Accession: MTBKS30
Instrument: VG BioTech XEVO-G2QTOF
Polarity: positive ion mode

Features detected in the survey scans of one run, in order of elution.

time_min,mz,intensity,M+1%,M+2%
0.84,882.562,4.1e2,-,-
0.84,618.664,3.8e2,-,-
0.84,1036.485,3.5e2,-,-
0.84,1000.516,2.9e2,-,-
0.84,1037.469,2.9e2,-,-
0.84,517.801,2.9e2,-,-
0.84,954.505,6.6e2,-,-
0.84,952.502,5.0e2,-,-
0.84,702.627,4.8e2,-,-
0.84,868.563,3.6e2,-,-
0.84,358.835,3.6e2,-,-
0.84,517.811,5.9e2,-,-
0.84,700.620,4.7e2,-,-
0.84,601.768,4.6e2,-,-
0.84,351.881,4.5e2,-,-
0.84,870.562,4.0e2,-,-
0.84,319.875,3.3e2,-,-
0.84,380.774,5.2e2,-,-
0.84,616.668,5.2e2,-,-
0.84,390.918,4.1e2,-,-
0.84,1038.491,3.9e2,-,-
0.84,601.785,3.3e2,-,-
0.84,608.632,3.2e2,-,-
0.84,333.892,3.1e2,-,-
0.84,264.848,3.4e2,-,-
0.85,364.779,4.9e2,-,-
0.85,526.663,4.8e2,-,-
0.85,198.854,4.7e2,-,-
0.85,331.877,6.4e2,-,-
0.85,440.710,6.0e2,-,-
0.85,284.813,5.8e2,-,-
0.85,151.951,4.5e2,-,-
0.85,272.788,7.1e2,-,-
0.85,514.645,5.3e2,-,-
0.85,345.889,4.5e2,-,-
0.85,339.857,3.7e2,-,-
0.85,380.877,3.4e2,-,-
0.85,274.784,3.1e2,-,-
0.86,260.758,4.5e2,-,-
0.86,262.758,4.5e2,-,-
0.86,298.920,3.0e2,-,-
0.86,249.918,3.0e2,-,-
0.86,116.892,2.8e2,-,-
0.86,338.690,4.3e2,-,-
0.86,286.781,3.5e2,-,-
0.86,360.717,3.1e2,-,-
0.86,263.926,4.3e2,-,-
0.86,399.147,2.9e2,-,-
0.86,120.065,6.0e2,-,-
0.86,106.050,5.9e2,-,-
0.86,383.842,5.1e2,-,-
0.86,222.029,4.9e2,-,-
0.86,116.035,3.7e2,-,-
0.86,310.828,3.6e2,-,-
0.86,336.944,3.6e2,-,-
0.86,222.033,2.9e2,-,-
0.87,225.966,4.8e2,-,-
0.87,394.972,3.6e2,-,-
0.87,336.950,3.3e2,-,-
0.87,249.041,6.8e2,-,-
0.87,225.971,4.0e2,-,-
0.87,298.995,3.4e2,-,-
0.87,120.067,5.6e2,-,-
0.88,304.149,5.6e2,-,-
0.88,252.015,4.4e2,-,-
0.88,88.039,2.8e2,-,-
0.88,109.028,3.6e2,-,-
0.88,221.044,2.9e2,-,-
0.88,87.044,3.1e2,-,-
0.88,290.973,2.8e2,-,-
0.88,115.086,5.5e2,-,-
0.88,113.071,5.1e2,-,-
0.88,279.043,4.3e2,-,-
0.89,290.965,4.9e2,-,-
0.89,274.934,3.0e2,-,-
0.89,160.081,5.8e2,-,-
0.89,366.875,3.1e2,-,-
0.90,290.969,4.4e2,-,-
0.90,174.895,3.6e2,-,-
0.90,357.251,3.1e2,-,-
0.90,233.909,2.8e2,-,-
0.90,331.888,3.0e2,-,-
0.91,114.972,5.9e2,-,-
0.91,259.905,4.5e2,-,-
0.91,203.953,4.1e2,-,-
0.91,274.937,5.4e2,-,-
0.91,143.081,5.4e2,11,-
0.91,258.108,3.4e2,-,-
0.91,118.087,6.9e2,-,-
0.91,118.086,7.1e2,-,-
0.91,241.894,3.5e2,-,-
0.91,128.951,6.1e2,-,-
0.91,200.955,3.7e2,-,-
0.91,507.845,3.0e2,-,-
0.92,305.968,5.0e2,-,-
0.92,259.900,4.6e2,-,-
0.92,179.129,3.2e2,-,-
0.92,104.103,2.9e2,-,-
0.92,353.086,6.5e2,-,-
0.92,293.066,4.3e2,-,-
0.93,335.976,4.5e2,-,-
0.93,225.015,3.8e2,-,-
0.93,494.014,3.2e2,-,-
0.93,323.077,7.3e2,-,-
0.93,231.028,3.5e2,-,-
0.93,306.004,5.9e2,21,-
0.93,487.041,3.0e2,-,-
0.93,458.186,2.9e2,-,-
0.94,100.041,7.2e2,-,-
0.94,379.170,5.0e2,-,-
0.94,351.066,4.4e2,-,-
0.94,109.028,4.0e2,-,-
0.94,204.085,3.8e2,-,-
0.94,187.000,3.2e2,-,-
0.94,95.049,3.1e2,-,-
0.94,118.051,3.5e2,-,-
0.94,158.118,4.5e2,-,-
0.94,442.149,3.9e2,-,-
0.94,157.050,6.7e2,-,-
0.94,115.038,6.0e2,-,-
0.94,279.050,3.8e2,-,-
0.94,495.073,3.4e2,32,-
0.94,280.104,3.3e2,-,-
0.94,558.084,4.7e2,-,-
0.95,203.049,5.9e2,-,-
0.95,347.145,4.9e2,-,-
0.95,837.154,3.3e2,-,-
0.95,543.139,3.2e2,-,-
0.95,739.172,3.2e2,-,-
0.95,245.084,6.5e2,-,-
0.95,99.045,3.9e2,-,-
0.95,836.134,2.9e2,-,-
0.95,664.126,2.9e2,-,-
0.95,294.004,7.1e2,-,-
0.95,411.161,3.9e2,-,-
0.95,204.089,3.7e2,-,-
0.95,129.110,3.4e2,-,-
0.95,577.104,3.2e2,-,-
0.95,131.034,3.1e2,-,-
0.95,176.105,3.0e2,-,-
0.95,143.033,2.9e2,-,-
0.95,129.054,7.0e2,-,-
0.95,490.189,6.9e2,-,-
0.95,410.016,6.3e2,-,-
0.95,576.092,5.9e2,35,-
0.95,397.043,4.0e2,-,-
0.95,558.105,3.1e2,-,-
0.95,189.037,3.1e2,-,-
0.95,147.063,4.5e2,-,-
0.95,664.115,4.3e2,-,-
0.95,113.023,3.9e2,-,-
0.95,219.101,3.3e2,-,-
0.95,426.168,3.2e2,-,-
0.95,497.083,3.2e2,-,-
0.95,523.181,6.9e2,-,-
0.95,723.196,5.3e2,-,-
0.95,572.063,4.0e2,-,-
0.96,335.074,7.1e2,-,-
0.96,414.039,5.4e2,-,-
0.96,69.034,5.3e2,-,-
0.96,233.984,4.6e2,-,-
0.96,306.004,4.2e2,-,-
0.96,494.014,3.4e2,-,-
0.96,280.104,3.2e2,-,-
0.96,424.149,2.9e2,-,-
0.96,263.096,6.9e2,-,-
0.96,276.115,3.8e2,-,-
0.96,337.095,3.5e2,-,-
0.96,541.141,2.9e2,-,-
0.96,144.101,6.0e2,-,-
0.96,613.161,5.2e2,-,-
0.96,136.062,5.1e2,-,-
0.96,174.079,5.1e2,-,-
0.96,739.171,2.8e2,-,-
0.96,157.013,6.1e2,-,-
0.96,216.966,4.0e2,-,-
0.96,106.050,3.2e2,-,-
0.97,384.084,5.2e2,-,-
0.97,130.085,4.7e2,-,-
0.97,70.065,4.7e2,-,-
0.97,174.076,4.6e2,-,-
0.97,337.089,3.7e2,-,-
0.97,279.045,3.4e2,-,-
0.97,497.092,3.3e2,-,-
0.97,261.035,6.3e2,-,-
0.97,245.081,5.2e2,-,-
0.97,738.148,4.4e2,-,-
0.97,233.981,5.0e2,-,-
0.97,160.107,4.7e2,-,-
0.97,142.085,3.3e2,-,-
0.97,175.024,3.3e2,-,-
0.97,219.967,3.1e2,-,-
0.97,178.045,2.8e2,-,-
0.97,114.057,3.1e2,-,-
0.98,162.023,6.9e2,-,-
0.98,172.061,4.7e2,-,-
0.98,495.020,4.0e2,-,-
0.98,414.043,3.0e2,-,-
0.98,303.069,5.4e2,-,-
0.98,460.203,7.2e2,31,-
0.98,335.071,5.4e2,-,-
0.98,277.030,4.7e2,-,-
0.98,397.037,3.3e2,-,-
0.98,322.967,2.9e2,-,-
0.98,379.174,4.0e2,-,-
0.98,384.087,3.2e2,-,-
0.99,368.001,4.9e2,-,-
0.99,664.116,3.7e2,-,-
0.99,160.101,3.1e2,-,-
0.99,193.074,2.8e2,-,-
0.99,277.934,5.2e2,-,-
0.99,256.131,4.4e2,-,-
0.99,460.211,3.7e2,-,-
0.99,346.047,7.4e2,-,-
0.99,348.064,5.8e2,-,-
0.99,226.070,4.8e2,-,-
0.99,189.039,4.5e2,-,-
0.99,136.060,3.7e2,-,-
0.99,160.104,3.7e2,-,-
0.99,144.100,3.0e2,-,-
0.99,162.022,7.0e2,-,-
0.99,381.187,6.3e2,-,-
0.99,145.046,5.0e2,-,-
0.99,379.169,4.2e2,-,-
1.00,306.003,3.2e2,-,-
1.00,368.008,3.2e2,-,-
1.00,226.072,4.2e2,-,-
1.00,348.075,5.5e2,-,-
1.01,303.066,2.9e2,-,-
1.01,363.974,4.4e2,-,-
1.01,405.014,2.8e2,-,-
1.01,277.034,6.5e2,-,-
1.01,205.954,5.5e2,-,-
1.01,396.033,5.2e2,-,-
1.01,127.041,6.1e2,-,-
1.02,85.031,3.7e2,-,-
1.02,396.040,5.8e2,-,-
1.02,495.025,3.5e2,-,-
1.02,127.039,7.2e2,-,-
1.02,383.071,5.8e2,-,-
1.02,216.968,4.0e2,-,-
1.02,230.987,3.4e2,-,-
1.02,348.075,3.1e2,-,-
1.03,277.033,3.5e2,-,-
1.03,129.021,3.3e2,-,-
1.03,277.938,7.3e2,-,-
1.03,307.085,4.1e2,-,-
1.04,396.043,3.3e2,-,-
1.04,277.037,4.6e2,-,-
1.04,175.022,2.9e2,-,-
1.04,102.055,5.0e2,-,-
1.04,145.052,3.0e2,-,-
1.04,262.092,4.8e2,-,-
1.04,113.962,3.3e2,-,-
1.05,157.014,3.5e2,-,-
1.08,230.990,4.3e2,-,-
1.08,157.010,3.0e2,-,-
1.08,113.964,4.0e2,-,-
1.09,143.123,5.2e2,17,-
1.09,286.920,3.4e2,-,-
1.09,84.045,3.2e2,-,-
1.09,381.086,5.9e2,-,-
1.09,189.039,4.4e2,-,-
1.09,175.027,2.9e2,-,-
1.10,179.053,4.3e2,-,-
1.10,130.966,3.1e2,-,-
1.10,157.014,4.1e2,-,-
1.10,246.097,2.8e2,-,-
1.10,322.969,7.4e2,-,-
1.10,309.089,3.3e2,-,-
1.10,231.968,3.7e2,-,-
1.10,89.023,2.8e2,-,-
1.11,321.963,5.3e2,-,-
1.11,158.962,3.2e2,-,-
1.11,230.985,3.6e2,-,-
1.11,262.094,3.2e2,-,-
1.12,244.080,4.2e2,-,-
1.12,381.076,4.9e2,-,-
1.12,309.096,5.0e2,-,-
1.12,130.964,2.8e2,-,-
1.13,335.978,4.6e2,-,-
1.13,263.014,5.3e2,-,-
1.13,150.058,3.3e2,-,-
1.13,147.031,2.8e2,-,-
1.14,363.976,2.9e2,-,-
1.14,131.034,4.2e2,-,-
1.14,244.083,3.9e2,-,-
1.14,113.964,4.1e2,-,-
1.15,158.962,5.2e2,-,-
1.15,128.949,3.7e2,-,-
1.15,335.975,3.2e2,-,-
1.15,277.931,4.3e2,-,-
1.16,263.014,4.6e2,-,-
1.16,381.081,3.9e2,-,-
1.16,130.967,4.9e2,-,-
1.17,229.952,4.3e2,-,-
1.17,113.960,3.0e2,-,-
1.17,130.051,3.9e2,-,-
1.17,158.963,4.5e2,-,-
1.17,111.005,3.8e2,-,-
1.18,158.960,4.3e2,-,-
1.18,205.952,3.4e2,-,-
1.18,72.082,3.3e2,-,-
1.18,229.947,3.9e2,-,-
1.19,141.958,6.3e2,-,-
1.19,335.938,5.6e2,-,-
1.19,393.986,4.0e2,-,-
1.19,175.024,5.8e2,-,-
1.19,72.080,3.9e2,-,-
1.19,150.059,3.1e2,-,-
1.19,128.950,5.6e2,-,-
1.19,116.073,2.9e2,-,-
1.20,130.051,3.7e2,-,-
1.20,116.070,2.9e2,-,-
1.21,437.971,3.2e2,-,-
1.21,72.082,3.3e2,-,-
1.21,189.039,2.9e2,-,-
1.21,147.028,6.6e2,-,-
1.21,335.950,3.9e2,-,-
1.21,130.049,3.6e2,-,-
1.22,437.976,5.4e2,-,-
1.22,130.970,3.3e2,-,-
1.22,174.075,3.1e2,-,-
1.23,158.962,4.8e2,-,-
1.23,230.987,7.0e2,-,-
1.23,393.993,2.8e2,-,-
1.24,179.053,3.4e2,-,-
1.24,130.966,5.2e2,-,-
1.24,437.971,3.6e2,39,-
1.24,201.957,3.0e2,-,-
1.24,309.090,2.9e2,-,-
1.25,381.078,3.2e2,-,-
1.25,393.982,6.5e2,-,-
1.26,98.985,2.9e2,-,-
1.26,244.081,4.0e2,-,-
1.27,201.953,2.9e2,-,-
1.27,150.059,4.1e2,-,-
1.28,70.065,2.9e2,-,-
1.28,201.957,3.2e2,-,-
1.28,230.994,5.0e2,-,-
1.28,150.054,3.3e2,-,-
1.29,335.937,5.3e2,-,-
1.29,309.100,4.4e2,-,-
1.29,393.977,3.1e2,-,-
1.29,348.071,6.6e2,-,-
1.29,263.962,4.0e2,-,-
1.30,335.942,4.1e2,-,-
1.30,393.983,4.5e2,-,-
1.30,230.987,4.5e2,-,-
1.30,102.057,4.2e2,-,-
1.31,133.034,4.6e2,-,-
1.31,102.054,5.7e2,-,-
1.31,523.167,3.0e2,-,-
1.32,158.961,6.3e2,-,-
1.32,128.950,3.5e2,-,-
1.32,310.085,4.8e2,-,-
1.33,148.061,4.4e2,-,-
1.33,302.060,4.7e2,-,-
1.33,245.083,3.9e2,-,-
1.33,343.117,5.8e2,-,-
1.33,335.944,3.6e2,-,-
1.34,263.099,3.6e2,-,-
1.34,345.125,3.6e2,-,-
1.34,302.065,6.1e2,-,-
1.34,245.089,3.8e2,-,-
1.35,305.969,3.5e2,-,-
1.35,523.177,6.6e2,-,-
1.35,343.111,4.6e2,-,-
1.35,172.976,3.0e2,-,-
1.35,523.185,7.2e2,-,-
1.35,345.130,2.9e2,-,-
1.36,233.056,6.2e2,-,-
1.36,245.081,4.6e2,-,-
1.37,202.957,3.8e2,-,-
1.37,335.944,4.2e2,-,-
1.37,345.132,3.3e2,-,-
1.38,226.069,4.0e2,-,-
1.38,128.953,3.6e2,-,-
1.38,230.990,5.3e2,-,-
1.38,201.956,3.3e2,-,-
1.38,393.984,4.2e2,-,-
1.38,128.950,3.6e2,-,-
1.38,245.082,2.9e2,-,-
1.39,263.957,6.7e2,-,-
1.40,251.070,5.2e2,-,-
1.40,247.102,3.7e2,-,-
1.40,150.061,3.1e2,-,-
1.40,130.050,4.5e2,-,-
1.40,263.958,4.4e2,-,-
1.40,382.020,3.8e2,-,-
1.40,426.007,3.1e2,-,-
1.41,438.978,3.3e2,-,-
1.42,230.988,5.6e2,-,-
1.42,202.952,5.7e2,-,-
1.42,347.149,3.2e2,-,-
1.43,263.954,6.3e2,-,-
1.43,426.014,3.0e2,-,-
1.44,265.110,3.1e2,-,-
1.44,393.977,5.9e2,-,-
1.44,310.094,3.3e2,25,-
